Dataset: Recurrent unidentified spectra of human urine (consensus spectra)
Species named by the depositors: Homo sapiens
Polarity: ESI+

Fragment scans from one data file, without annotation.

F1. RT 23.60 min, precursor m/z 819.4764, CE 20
- big peaks (above 50% of base peak): 421.2336
- small peaks (below 15%): 178.2152	89.0599	133.0862	210.7819	198.9746	339.9549	310.6738	349.3275	212.1027	581.0402	286.7779	566.0046

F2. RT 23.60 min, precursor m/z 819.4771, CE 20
- big peaks (above 50% of base peak): 421.2335
- small peaks (below 15%): 133.0861	487.8657	352.8812	249.8608	322.7885	526.7379	112.9110	763.2406	89.0598	385.0789	205.0628	703.7877

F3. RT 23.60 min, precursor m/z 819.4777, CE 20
- big peaks (above 50% of base peak): 421.2334
- small peaks (below 15%): 133.0862	702.3196	406.3524	177.1120	334.6509	122.9568	91.0685	140.1554	362.1179	539.8391	670.3105

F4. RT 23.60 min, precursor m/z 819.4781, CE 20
- big peaks (above 50% of base peak): 421.2332
- small peaks (below 15%): 643.3171	747.5375	451.9741	255.2373	79.8770	133.0862	669.0140	258.2832	89.0601	754.7451	342.2260	267.7631	543.7624	107.0607	807.5051	494.9939	798.5955	612.6526	492.1489	402.1523	139.9872

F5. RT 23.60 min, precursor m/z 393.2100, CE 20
- big peaks (above 50% of base peak): 393.2100
- small peaks (below 15%): 393.2427

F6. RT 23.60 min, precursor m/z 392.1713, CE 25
- big peaks (above 50% of base peak): 216.1389	392.1713
- small peaks (below 15%): 201.1159

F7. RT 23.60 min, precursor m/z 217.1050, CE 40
- big peaks (above 50% of base peak): 217.1051
- mid-size peaks (15-50%): 152.9390	93.9018	175.9549
- small peaks (below 15%): 170.9495	193.9656	134.9283	74.0965	111.9122	74.9310	80.9480	129.9229	153.9371	135.0080	56.9649	170.8899

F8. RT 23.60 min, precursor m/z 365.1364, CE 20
- big peaks (above 50% of base peak): 365.1358
- small peaks (below 15%): 228.9982	229.9957	80.9480	247.0020	243.0992	310.9507	202.0388	90.9767	184.0282	173.0785	297.8816	82.9450	328.9614

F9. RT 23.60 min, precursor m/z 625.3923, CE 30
- big peaks (above 50% of base peak): 625.3915
- small peaks (below 15%): 228.9982	80.9477	230.9933	173.0777	200.7625	497.2121	441.1965	520.7704	342.1971	539.9894	226.9519	62.0105	56.0217

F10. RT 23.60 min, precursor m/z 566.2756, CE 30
- big peaks (above 50% of base peak): 566.2754
- mid-size peaks (15-50%): 427.2807	502.3132
- small peaks (below 15%): 339.2280	428.2841	503.3163	383.2545	478.2224	507.2380	522.2491

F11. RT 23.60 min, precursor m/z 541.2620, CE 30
- big peaks (above 50% of base peak): 541.2619
- small peaks (below 15%): 178.2301	89.0585	370.1656

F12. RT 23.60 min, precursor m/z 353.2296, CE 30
- big peaks (above 50% of base peak): 353.2295
- small peaks (below 15%): 281.1717	80.9462	241.1038	90.9750	224.0286	189.0535	274.1437	89.0581	248.8996	273.1308	306.9058	71.0837	282.1752	57.0680	266.9100	312.3256	190.0566	95.0838	72.0790	258.8935	121.0632

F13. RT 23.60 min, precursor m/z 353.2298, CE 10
- big peaks (above 50% of base peak): 353.2298
- small peaks (below 15%): 274.1438

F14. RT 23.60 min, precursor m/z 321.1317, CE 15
- big peaks (above 50% of base peak): 321.1321
- small peaks (below 15%): 274.8556	256.8450	297.8725	279.8616	277.0966	257.8438	298.8704	275.8545	280.8599

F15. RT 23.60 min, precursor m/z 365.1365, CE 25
- big peaks (above 50% of base peak): 365.1358
- mid-size peaks (15-50%): 228.9982
- small peaks (below 15%): 229.9956	80.9480	202.0387	243.0992	247.0021	310.9504	184.0281	90.9767	173.0784	82.9449	288.9684	297.8815	268.9841	202.9826	248.9990

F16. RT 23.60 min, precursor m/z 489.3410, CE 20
- big peaks (above 50% of base peak): 489.3408

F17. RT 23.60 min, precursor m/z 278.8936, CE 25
- big peaks (above 50% of base peak): 80.9481
- mid-size peaks (15-50%): 149.0235	211.0256	229.0360
- small peaks (below 15%): 219.0571	90.9769	233.0698	185.0097	255.8809	189.0437	95.0856

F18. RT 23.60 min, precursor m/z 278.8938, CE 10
- big peaks (above 50% of base peak): 80.9480
- mid-size peaks (15-50%): 278.8935	149.0234
- small peaks (below 15%): 210.9058	211.0253	229.0360	233.0694	220.9342	255.8754	205.0855	90.9766

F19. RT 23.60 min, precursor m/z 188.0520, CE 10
- big peaks (above 50% of base peak): 188.0522
- small peaks (below 15%): 93.0570	123.9635	88.0213	146.9790	106.0646

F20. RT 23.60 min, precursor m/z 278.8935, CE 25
- big peaks (above 50% of base peak): 80.9480
- mid-size peaks (15-50%): 149.0234	211.0254	229.0359	219.0570
- small peaks (below 15%): 90.9768	185.0098	233.0698	255.8807	57.0699	185.0744	81.0698	95.0491

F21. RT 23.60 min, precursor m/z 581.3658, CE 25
- big peaks (above 50% of base peak): 581.3657
- small peaks (below 15%): 184.0714

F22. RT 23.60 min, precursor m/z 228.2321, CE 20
- big peaks (above 50% of base peak): 60.0435
- mid-size peaks (15-50%): 228.2322	119.9746	163.9646
- small peaks (below 15%): 57.0690	142.9907	163.9399	145.9540	181.9506	71.0847	186.9807	114.9709	163.0023	85.1004	141.9828	186.9561	181.9752

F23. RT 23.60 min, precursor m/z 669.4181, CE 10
- big peaks (above 50% of base peak): 669.4181

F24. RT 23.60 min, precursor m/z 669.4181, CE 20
- big peaks (above 50% of base peak): 669.4181

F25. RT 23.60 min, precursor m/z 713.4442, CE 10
- big peaks (above 50% of base peak): 713.4438

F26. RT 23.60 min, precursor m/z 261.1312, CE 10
- big peaks (above 50% of base peak): 261.1310

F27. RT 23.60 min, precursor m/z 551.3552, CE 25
- big peaks (above 50% of base peak): 551.3551

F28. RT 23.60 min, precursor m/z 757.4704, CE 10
- big peaks (above 50% of base peak): 757.4700

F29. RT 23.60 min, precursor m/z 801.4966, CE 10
- big peaks (above 50% of base peak): 801.4959

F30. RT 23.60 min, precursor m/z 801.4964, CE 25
- big peaks (above 50% of base peak): 801.4959
- small peaks (below 15%): 184.0694	133.0816
